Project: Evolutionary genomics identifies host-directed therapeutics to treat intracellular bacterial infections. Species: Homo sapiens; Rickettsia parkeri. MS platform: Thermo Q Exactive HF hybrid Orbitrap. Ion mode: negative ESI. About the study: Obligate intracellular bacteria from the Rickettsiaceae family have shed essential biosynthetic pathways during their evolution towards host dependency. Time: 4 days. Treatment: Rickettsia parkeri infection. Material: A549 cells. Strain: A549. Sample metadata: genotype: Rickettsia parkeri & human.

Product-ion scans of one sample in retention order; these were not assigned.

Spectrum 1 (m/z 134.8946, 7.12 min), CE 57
Masse 134.8947 Int. 100
Masse 99.9258 Int. 24

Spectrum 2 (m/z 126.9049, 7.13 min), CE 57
Masse 126.9049 Int. 100
Masse 52.0810 Int. 1
Masse 104.9432 Int. 1
Masse 79.1139 Int. 1
Masse 113.8989 Int. 1

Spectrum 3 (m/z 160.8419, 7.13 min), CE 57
Masse 160.8421 Int. 100
Masse 116.9285 Int. 1

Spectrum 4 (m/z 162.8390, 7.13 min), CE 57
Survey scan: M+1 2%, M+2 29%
Masse 162.8392 Int. 100
Masse 159.8599 Int. 1

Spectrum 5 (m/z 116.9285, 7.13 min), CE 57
Masse 116.9285 Int. 100
Masse 99.9258 Int. 86
Masse 73.0295 Int. 9
Masse 100.9259 Int. 3

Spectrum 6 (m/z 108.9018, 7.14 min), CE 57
Masse 108.9019 Int. 100
Masse 73.8958 Int. 20
Masse 56.8869 Int. 19
Masse 53.3055 Int. 18
Masse 56.9482 Int. 16

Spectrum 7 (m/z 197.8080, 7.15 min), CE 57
Masse 162.8391 Int. 100
Masse 197.8080 Int. 75
Masse 160.8421 Int. 36

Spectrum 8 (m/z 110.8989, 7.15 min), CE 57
Masse 110.8993 Int. 100
Masse 73.0243 Int. 24
Masse 96.8960 Int. 24
Masse 68.9737 Int. 23
Masse 67.9616 Int. 23
Masse 57.9351 Int. 22
Masse 56.9727 Int. 22
Masse 99.0807 Int. 21
Masse 65.9667 Int. 21
Masse 101.1053 Int. 21
Masse 64.0087 Int. 21
Masse 95.1180 Int. 20
Masse 53.0210 Int. 19

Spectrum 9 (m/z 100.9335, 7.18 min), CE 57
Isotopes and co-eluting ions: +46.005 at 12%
Masse 100.9332 Int. 100
Masse 83.9966 Int. 54
Masse 89.9992 Int. 41

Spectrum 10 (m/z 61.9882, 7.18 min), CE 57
Masse 61.9882 Int. 100

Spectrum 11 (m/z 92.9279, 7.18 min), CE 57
Masse 92.9278 Int. 100
Masse 52.1578 Int. 20
Masse 73.1652 Int. 19
Masse 62.7824 Int. 18
Masse 69.6492 Int. 18
Masse 63.7001 Int. 15

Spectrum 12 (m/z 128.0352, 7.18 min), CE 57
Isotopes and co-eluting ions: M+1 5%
Masse 128.0354 Int. 100
Masse 82.0297 Int. 13
Masse 104.5487 Int. 11

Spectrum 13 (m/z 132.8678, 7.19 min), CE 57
Masse 132.8678 Int. 100
Masse 115.9206 Int. 9
Masse 97.9305 Int. 3
Masse 128.0348 Int. 2

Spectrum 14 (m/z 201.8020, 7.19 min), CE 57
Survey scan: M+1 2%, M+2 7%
Masse 164.8361 Int. 100
Masse 201.8020 Int. 80
Masse 166.8331 Int. 32

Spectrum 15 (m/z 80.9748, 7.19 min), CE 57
Masse 55.9750 Int. 100

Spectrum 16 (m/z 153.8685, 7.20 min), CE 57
Masse 153.8685 Int. 100
Masse 118.8995 Int. 4

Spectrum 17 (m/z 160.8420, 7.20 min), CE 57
Masse 160.8421 Int. 100
Masse 160.8037 Int. 1
Masse 160.8734 Int. 1
Masse 160.8667 Int. 1
Masse 160.8879 Int. 1

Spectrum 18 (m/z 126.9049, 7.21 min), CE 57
Masse 126.9049 Int. 100
Masse 120.2762 Int. 1
Masse 64.3333 Int. 1

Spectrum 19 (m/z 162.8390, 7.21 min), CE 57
Masse 162.8391 Int. 100
Masse 162.8710 Int. 1
Masse 162.7999 Int. 1
Masse 162.8855 Int. 1
Masse 162.8636 Int. 1

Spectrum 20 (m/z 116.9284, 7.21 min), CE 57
Masse 116.9285 Int. 100
Masse 99.9258 Int. 78
Masse 73.0295 Int. 13

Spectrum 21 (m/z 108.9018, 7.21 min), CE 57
Masse 108.9016 Int. 100
Masse 69.3653 Int. 39
Masse 87.5291 Int. 35
Masse 72.9876 Int. 34
Masse 68.4683 Int. 33
Masse 57.8096 Int. 32

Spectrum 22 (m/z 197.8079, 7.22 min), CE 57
Masse 162.8391 Int. 100
Masse 197.8080 Int. 82
Masse 160.8421 Int. 37

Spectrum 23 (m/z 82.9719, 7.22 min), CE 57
Masse 59.9487 Int. 100
Masse 70.7729 Int. 75

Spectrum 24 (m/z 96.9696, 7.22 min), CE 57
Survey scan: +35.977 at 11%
Masse 78.9590 Int. 100
Masse 96.9696 Int. 12

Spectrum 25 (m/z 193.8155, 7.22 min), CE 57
Masse 158.8466 Int. 100
Masse 193.8154 Int. 80

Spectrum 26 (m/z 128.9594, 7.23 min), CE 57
Masse 84.4259 Int. 100
Masse 82.4326 Int. 95
Masse 50.5556 Int. 85

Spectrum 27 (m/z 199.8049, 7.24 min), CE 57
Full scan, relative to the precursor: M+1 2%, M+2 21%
Masse 199.8050 Int. 100
Masse 162.8391 Int. 88
Masse 164.8360 Int. 85

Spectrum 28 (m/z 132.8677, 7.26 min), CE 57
Masse 132.8678 Int. 100
Masse 101.0540 Int. 1
Masse 66.8938 Int. 1

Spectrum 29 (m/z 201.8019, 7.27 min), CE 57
Masse 164.8360 Int. 100
Masse 201.8020 Int. 82
Masse 166.8331 Int. 35
Masse 184.8763 Int. 5

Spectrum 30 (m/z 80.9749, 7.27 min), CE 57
Masse 70.7690 Int. 100
Masse 55.2083 Int. 90
Masse 62.6157 Int. 79

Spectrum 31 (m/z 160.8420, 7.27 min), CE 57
Masse 160.8421 Int. 100
Masse 160.8758 Int. 2
Masse 160.7986 Int. 1

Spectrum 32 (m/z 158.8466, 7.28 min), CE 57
Masse 158.8467 Int. 100
Masse 135.8205 Int. 3
Masse 115.0759 Int. 2
Masse 97.0658 Int. 2
Masse 101.1057 Int. 2

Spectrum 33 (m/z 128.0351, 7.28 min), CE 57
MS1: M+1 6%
Masse 128.0351 Int. 100
Masse 93.8560 Int. 12
Masse 67.2773 Int. 11
Masse 61.6223 Int. 11

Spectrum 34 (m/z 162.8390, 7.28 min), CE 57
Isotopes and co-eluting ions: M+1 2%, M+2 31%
Masse 162.8391 Int. 100
Masse 162.8712 Int. 2
Masse 162.7985 Int. 2
Masse 162.8635 Int. 1
Masse 162.8871 Int. 1

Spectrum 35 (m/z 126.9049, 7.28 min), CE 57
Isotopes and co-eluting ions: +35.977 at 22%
Masse 126.9049 Int. 100
Masse 67.1852 Int. 1
Masse 51.7442 Int. 1
Masse 51.7066 Int. 1
Masse 50.6890 Int. 1

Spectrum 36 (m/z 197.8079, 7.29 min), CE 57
Masse 162.8390 Int. 100
Masse 197.8079 Int. 58
Masse 160.8420 Int. 35

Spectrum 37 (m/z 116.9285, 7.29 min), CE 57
Masse 116.9284 Int. 100
Masse 99.9257 Int. 65
Masse 73.0294 Int. 19

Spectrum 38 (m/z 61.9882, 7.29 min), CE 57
Masse 61.9882 Int. 100
Masse 55.9406 Int. 1

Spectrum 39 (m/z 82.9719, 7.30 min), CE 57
Masse 65.6520 Int. 100
Masse 61.6711 Int. 91

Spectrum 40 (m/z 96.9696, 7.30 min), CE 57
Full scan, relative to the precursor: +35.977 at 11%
Masse 78.9590 Int. 100
Masse 96.9696 Int. 10

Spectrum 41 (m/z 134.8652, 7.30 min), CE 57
Masse 134.8652 Int. 100
Masse 99.9259 Int. 1

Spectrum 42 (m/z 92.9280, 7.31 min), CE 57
Masse 92.9279 Int. 100
Masse 72.1711 Int. 20

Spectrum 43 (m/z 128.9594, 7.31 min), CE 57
Masse 124.4845 Int. 100
Masse 71.9020 Int. 100
Masse 100.3877 Int. 94
Masse 81.6041 Int. 93
Masse 120.1858 Int. 86

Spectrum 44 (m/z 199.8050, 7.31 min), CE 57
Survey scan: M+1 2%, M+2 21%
Masse 199.8051 Int. 100
Masse 162.8391 Int. 92
Masse 164.8361 Int. 84

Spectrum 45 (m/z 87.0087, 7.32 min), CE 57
Masse 87.0085 Int. 100

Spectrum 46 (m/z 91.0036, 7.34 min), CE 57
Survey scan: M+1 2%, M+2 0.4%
Masse 52.8219 Int. 100

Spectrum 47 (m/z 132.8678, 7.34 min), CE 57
Masse 132.8678 Int. 100
Masse 133.0666 Int. 2
Masse 132.8963 Int. 2
Masse 132.8340 Int. 1

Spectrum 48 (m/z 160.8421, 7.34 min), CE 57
Masse 160.8421 Int. 100
Masse 160.8759 Int. 2
Masse 160.7985 Int. 1

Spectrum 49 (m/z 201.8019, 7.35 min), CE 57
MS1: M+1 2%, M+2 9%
Masse 164.8360 Int. 100
Masse 201.8020 Int. 90
Masse 166.8332 Int. 35
Masse 184.8756 Int. 3

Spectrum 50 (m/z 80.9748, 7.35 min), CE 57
Masse 67.1501 Int. 100
Masse 67.6631 Int. 98
Masse 62.4596 Int. 98
Masse 51.5994 Int. 90

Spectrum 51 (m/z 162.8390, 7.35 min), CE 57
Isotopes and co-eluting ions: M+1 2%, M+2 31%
Masse 162.8391 Int. 100
Masse 162.7990 Int. 2
Masse 162.8712 Int. 1
Masse 162.8871 Int. 1
Masse 162.8635 Int. 1

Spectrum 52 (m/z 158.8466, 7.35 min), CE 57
Masse 158.8466 Int. 100
Masse 98.5894 Int. 1
Masse 153.1334 Int. 1
Masse 110.6044 Int. 1
Masse 148.8818 Int. 1
Masse 93.5763 Int. 1

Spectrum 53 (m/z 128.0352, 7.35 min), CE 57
Masse 128.0349 Int. 100
Masse 115.6239 Int. 17
Masse 51.9841 Int. 14
Masse 74.3199 Int. 13
Masse 85.8455 Int. 13
Masse 54.7104 Int. 12

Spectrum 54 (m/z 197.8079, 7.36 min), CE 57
Masse 162.8391 Int. 100
Masse 197.8079 Int. 75
Masse 160.8421 Int. 36

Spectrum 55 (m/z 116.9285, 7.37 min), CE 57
Masse 116.9284 Int. 100
Masse 99.9258 Int. 70
Masse 73.0295 Int. 23

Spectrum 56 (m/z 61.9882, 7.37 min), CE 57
Masse 61.9882 Int. 100

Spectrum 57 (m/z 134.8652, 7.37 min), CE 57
Masse 134.8653 Int. 100
Masse 134.8938 Int. 2
Masse 134.8411 Int. 1
Masse 134.8285 Int. 1

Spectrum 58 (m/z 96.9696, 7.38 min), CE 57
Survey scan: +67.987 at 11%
Masse 78.9590 Int. 100
Masse 96.9696 Int. 12

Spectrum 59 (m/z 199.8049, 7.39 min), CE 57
Masse 118.4370 Int. 100
Masse 116.5999 Int. 91
Masse 56.2394 Int. 86
Masse 100.1084 Int. 84

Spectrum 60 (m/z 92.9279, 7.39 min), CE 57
Masse 92.9280 Int. 100
Masse 72.5360 Int. 64
Masse 76.5196 Int. 54

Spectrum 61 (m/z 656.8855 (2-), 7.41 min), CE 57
Masse 112.9856 Int. 100
Masse 248.9605 Int. 53
Masse 316.9478 Int. 45
Masse 384.9345 Int. 18
Masse 180.9729 Int. 10
Masse 452.9240 Int. 6

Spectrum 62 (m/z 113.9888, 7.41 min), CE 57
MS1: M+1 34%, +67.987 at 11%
Masse 53.8247 Int. 100
Masse 81.3395 Int. 100

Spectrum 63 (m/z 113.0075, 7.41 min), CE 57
Masse 68.9958 Int. 100
Masse 84.9906 Int. 51
Masse 90.0588 Int. 38
Masse 59.9496 Int. 36
Masse 110.1177 Int. 34

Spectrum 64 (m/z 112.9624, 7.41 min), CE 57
Masse 68.9957 Int. 100
Masse 84.9907 Int. 82

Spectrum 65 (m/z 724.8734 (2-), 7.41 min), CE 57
Masse 112.9855 Int. 100
Masse 316.9480 Int. 59
Masse 248.9606 Int. 38
Masse 384.9353 Int. 30
Masse 452.9224 Int. 15
Masse 180.9727 Int. 14
Masse 520.9099 Int. 6
Masse 588.8970 Int. 5

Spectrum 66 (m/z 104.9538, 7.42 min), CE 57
Masse 76.9591 Int. 100
Masse 97.9941 Int. 76
Masse 55.0729 Int. 68
Masse 84.0424 Int. 67

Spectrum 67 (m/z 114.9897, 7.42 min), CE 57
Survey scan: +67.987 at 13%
Masse 74.8694 Int. 100
Masse 63.6381 Int. 95
Masse 68.3542 Int. 84
Masse 69.6822 Int. 82

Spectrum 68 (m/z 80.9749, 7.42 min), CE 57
Masse 75.8919 Int. 100
Masse 74.7699 Int. 93

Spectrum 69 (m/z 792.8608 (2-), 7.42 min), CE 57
Masse 112.9856 Int. 100
Masse 384.9355 Int. 55
Masse 316.9476 Int. 55
Masse 248.9603 Int. 48
Masse 452.9218 Int. 28
Masse 520.9114 Int. 14
Masse 180.9731 Int. 14
Masse 588.8993 Int. 8
Masse 656.8831 Int. 6
Masse 316.9876 Int. 3
Masse 384.9919 Int. 3

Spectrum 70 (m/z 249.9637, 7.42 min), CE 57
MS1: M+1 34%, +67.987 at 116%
Masse 112.9857 Int. 100
Masse 113.9890 Int. 92
Masse 149.1911 Int. 7

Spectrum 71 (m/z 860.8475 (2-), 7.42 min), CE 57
Masse 316.9479 Int. 100
Masse 248.9605 Int. 78
Masse 384.9355 Int. 76
Masse 452.9244 Int. 64
Masse 520.9092 Int. 46
Masse 180.9729 Int. 38
Masse 588.9005 Int. 28
Masse 656.8838 Int. 19
Masse 724.8724 Int. 14
Masse 792.8614 Int. 6
Masse 181.9696 Int. 5
Masse 339.3413 Int. 5
Masse 655.0464 Int. 5
Masse 118.9229 Int. 5

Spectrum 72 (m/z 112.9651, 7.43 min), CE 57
Masse 84.9906 Int. 100
Masse 78.1353 Int. 46
Masse 59.1215 Int. 45
Masse 69.8524 Int. 40
Masse 60.0212 Int. 39
Masse 59.5148 Int. 38
Masse 90.6305 Int. 37
Masse 66.3345 Int. 37
Masse 70.1922 Int. 35

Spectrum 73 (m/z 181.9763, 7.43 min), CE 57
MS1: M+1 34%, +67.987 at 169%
Masse 113.9887 Int. 100
Masse 112.9856 Int. 41
Masse 81.8721 Int. 18
Masse 75.8399 Int. 16
Masse 54.5544 Int. 15

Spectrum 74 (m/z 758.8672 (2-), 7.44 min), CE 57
Masse 112.9856 Int. 100
Masse 248.9608 Int. 36
Masse 316.9476 Int. 28
Masse 384.9339 Int. 21
Masse 180.9726 Int. 17
Masse 452.9236 Int. 17
Masse 520.9113 Int. 15
Masse 588.8964 Int. 10
Masse 302.6851 Int. 7
Masse 745.7625 Int. 4
Masse 559.3404 Int. 4
Masse 192.0971 Int. 4
Masse 952.2227 Int. 4
Masse 206.6340 Int. 4

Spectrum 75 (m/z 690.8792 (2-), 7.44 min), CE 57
Masse 112.9855 Int. 100
Masse 248.9602 Int. 35
Masse 316.9474 Int. 30
Masse 452.9244 Int. 17
Masse 180.9726 Int. 16
Masse 384.9355 Int. 15
Masse 216.6232 Int. 14
Masse 520.9076 Int. 14
Masse 588.8987 Int. 8
Masse 302.6887 Int. 5
Masse 984.5468 Int. 3

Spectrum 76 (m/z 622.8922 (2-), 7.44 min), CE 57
Masse 112.9856 Int. 100
Masse 248.9599 Int. 34
Masse 316.9472 Int. 30
Masse 180.9730 Int. 20
Masse 94.3762 Int. 13
Masse 100.0520 Int. 12
Masse 170.9764 Int. 12
Masse 171.0011 Int. 12
Masse 196.6922 Int. 11
Masse 210.0269 Int. 11
Masse 90.8081 Int. 11

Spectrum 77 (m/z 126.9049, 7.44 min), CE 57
Masse 126.9049 Int. 100
Masse 58.0698 Int. 2

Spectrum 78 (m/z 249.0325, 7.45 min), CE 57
Masse 112.9856 Int. 100

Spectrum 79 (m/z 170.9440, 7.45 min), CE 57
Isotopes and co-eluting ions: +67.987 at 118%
Masse 102.9566 Int. 100
Masse 65.5544 Int. 14
Masse 90.0363 Int. 12
Masse 106.6934 Int. 12

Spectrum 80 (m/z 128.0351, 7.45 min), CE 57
Masse 128.0351 Int. 100
Masse 83.6689 Int. 28
Masse 96.6998 Int. 28
Masse 70.9645 Int. 25
Masse 88.0787 Int. 25
Masse 84.5527 Int. 24

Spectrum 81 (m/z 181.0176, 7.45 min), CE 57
Masse 112.9856 Int. 100

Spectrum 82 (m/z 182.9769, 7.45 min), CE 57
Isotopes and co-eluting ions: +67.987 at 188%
Masse 114.9903 Int. 100
Masse 112.9859 Int. 74
Masse 83.8984 Int. 35
Masse 175.1140 Int. 33

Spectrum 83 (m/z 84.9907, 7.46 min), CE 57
Masse 62.6465 Int. 100
Masse 60.2719 Int. 88

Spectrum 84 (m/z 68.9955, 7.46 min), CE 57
Masse 68.9956 Int. 100
Masse 55.5657 Int. 34
Masse 61.6530 Int. 28
Masse 62.3652 Int. 27
Masse 63.9841 Int. 27
Masse 67.0594 Int. 26
Masse 56.2263 Int. 25
Masse 54.3318 Int. 25
Masse 57.3190 Int. 23
Masse 55.3079 Int. 22
Masse 55.7920 Int. 22
Masse 66.3961 Int. 21
Masse 54.8109 Int. 21

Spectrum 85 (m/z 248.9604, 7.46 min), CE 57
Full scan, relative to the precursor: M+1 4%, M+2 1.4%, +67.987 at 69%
Masse 112.9856 Int. 100

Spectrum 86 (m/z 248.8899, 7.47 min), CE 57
Masse 112.9856 Int. 100

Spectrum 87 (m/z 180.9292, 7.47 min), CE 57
Masse 112.9856 Int. 100

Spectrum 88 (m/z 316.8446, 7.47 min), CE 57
Masse 112.9856 Int. 100
Masse 180.9729 Int. 11

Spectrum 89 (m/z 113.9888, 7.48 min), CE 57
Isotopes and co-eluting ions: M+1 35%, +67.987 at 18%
Masse 73.5410 Int. 100
Masse 72.8125 Int. 77
Masse 76.6108 Int. 76
Masse 60.0855 Int. 73

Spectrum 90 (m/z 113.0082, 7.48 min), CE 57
Masse 84.9908 Int. 100
Masse 65.4187 Int. 38
Masse 103.2646 Int. 35
Masse 68.7282 Int. 31

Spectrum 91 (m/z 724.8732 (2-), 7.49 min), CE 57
Masse 112.9856 Int. 100
Masse 316.9477 Int. 59
Masse 248.9605 Int. 38
Masse 384.9354 Int. 29
Masse 452.9231 Int. 12
Masse 180.9731 Int. 12
Masse 520.9088 Int. 5
